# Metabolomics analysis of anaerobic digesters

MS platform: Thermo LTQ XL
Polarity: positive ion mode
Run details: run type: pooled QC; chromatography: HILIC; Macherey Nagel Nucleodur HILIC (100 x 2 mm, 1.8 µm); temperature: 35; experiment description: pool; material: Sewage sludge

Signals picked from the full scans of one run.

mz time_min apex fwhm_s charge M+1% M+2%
220.074 9.60 1.1e4 11 - - -
278.955 9.60 1.0e4 43 - - -
391.284 9.61 8.4e3 10 - - -
708.863 9.61 8.1e3 8 - - -
364.284 9.63 3.0e4 10 - - -
158.012 9.63 2.8e4 73 - - -
180.978 9.63 1.7e4 56 - - -
64.015 9.64 1.6e5 44 - - -
410.204 9.64 1.1e4 8 - - -
144.982 9.64 7.7e3 9 - - -
60.044 9.66 3.7e5 4 - - -
165.109 9.66 1.4e5 10 1 7 -
145.108 9.66 4.2e4 8 - - -
719.910 9.66 1.5e4 15 - - -
364.091 9.66 1.3e4 79 - - -
146.099 9.66 9.7e3 13 - - -
362.025 9.66 9.3e3 8 - - -
136.940 9.67 2.6e5 32 - - -
123.091 9.67 2.3e5 23 - - -
203.139 9.67 1.3e5 12 1 15 -
219.017 9.67 8.2e4 47 - - -
158.996 9.67 7.7e4 51 - - -
212.086 9.67 2.5e4 16 - - -
435.250 9.67 1.9e4 30 - - -
98.975 9.67 1.0e4 30 - - -
467.187 9.68 1.7e4 19 - - -
146.094 9.68 1.6e4 8 - - -
709.445 9.68 1.1e4 18 2 93 -
81.044 9.68 8.7e3 20 - - -
254.156 9.68 8.6e3 22 - - -
314.047 9.68 7.6e3 21 - - -
165.109 9.70 1.5e5 5 - - -
308.095 9.70 8.5e4 38 - - -
192.141 9.70 7.0e4 56 - - -
246.206 9.70 2.8e4 26 - - -
256.973 9.70 2.4e4 45 - - -
260.044 9.70 2.2e4 24 - - -
274.176 9.70 2.0e4 18 - - -
391.283 9.70 9.0e3 13 - - -
478.974 9.70 8.9e3 10 - - -
463.303 9.70 8.2e3 17 - - -
285.973 9.70 8.1e3 21 - - -
479.276 9.71 3.1e4 62 1 35 -
289.113 9.71 1.6e4 15 - - -
304.186 9.71 1.2e4 20 - - -
222.152 9.71 1.0e4 31 - - -
234.916 9.71 8.6e3 6 - - -
182.031 9.71 7.8e3 12 - - -
720.412 9.73 9.0e3 9 - - -
164.107 9.74 4.7e4 11 - - -
370.013 9.76 4.3e4 18 - - -
349.084 9.76 4.3e4 15 - - -
325.069 9.76 3.2e4 8 - - -
204.141 9.76 1.7e4 8 - - -
286.126 9.76 1.5e4 12 - - -
346.162 9.76 1.4e4 19 - - -
114.091 9.76 1.3e4 29 - - -
164.100 9.76 1.3e4 18 - - -
378.321 9.76 1.0e4 10 - - -
362.269 9.76 9.0e3 4 - - -
705.893 9.76 8.6e3 7 - - -
60.044 9.77 3.7e5 7 1 2 -
88.075 9.77 1.1e5 55 - - -
334.053 9.77 2.4e4 17 - - -
343.003 9.77 2.3e4 20 - - -
567.328 9.77 1.7e4 18 - - -
407.969 9.77 1.3e4 5 - - -
511.213 9.77 1.3e4 17 - - -
306.263 9.77 1.2e4 17 - - -
150.094 9.77 1.2e4 17 - - -
332.058 9.79 3.6e5 16 - - -
165.109 9.79 1.9e5 4 1 6 -
305.047 9.79 1.1e5 21 1 10 -
260.160 9.79 3.2e4 19 - - -
164.103 9.79 2.3e4 7 - - -
286.097 9.79 1.4e4 32 - - -
309.097 9.79 9.8e3 12 - - -
741.923 9.79 7.7e3 6 - - -
316.063 9.80 4.0e4 10 - - -
609.175 9.80 2.3e4 24 - - -
752.389 9.80 9.0e3 10 - - -
60.057 9.82 8.3e3 13 - - -
194.117 9.82 8.1e3 12 - - -
189.123 9.83 4.4e4 16 - - -
72.080 9.83 1.6e4 9 - - -
237.978 9.83 1.1e4 25 - - -
267.172 9.83 9.1e3 4 - - -
60.044 9.86 3.8e5 21 - - -
322.073 9.86 7.5e4 19 - - -
288.118 9.86 3.0e4 12 - - -
435.250 9.86 1.7e4 14 - - -
83.060 9.86 1.1e4 13 - - -
753.469 9.86 1.0e4 8 - - -
307.042 9.86 9.4e3 17 - - -
141.005 9.86 8.8e3 11 - - -
286.107 9.88 5.2e4 20 - - -
286.120 9.88 4.6e4 24 - - -
178.125 9.88 4.0e4 26 - - -
218.033 9.88 3.9e4 55 - - -
333.061 9.88 2.5e4 16 - - -
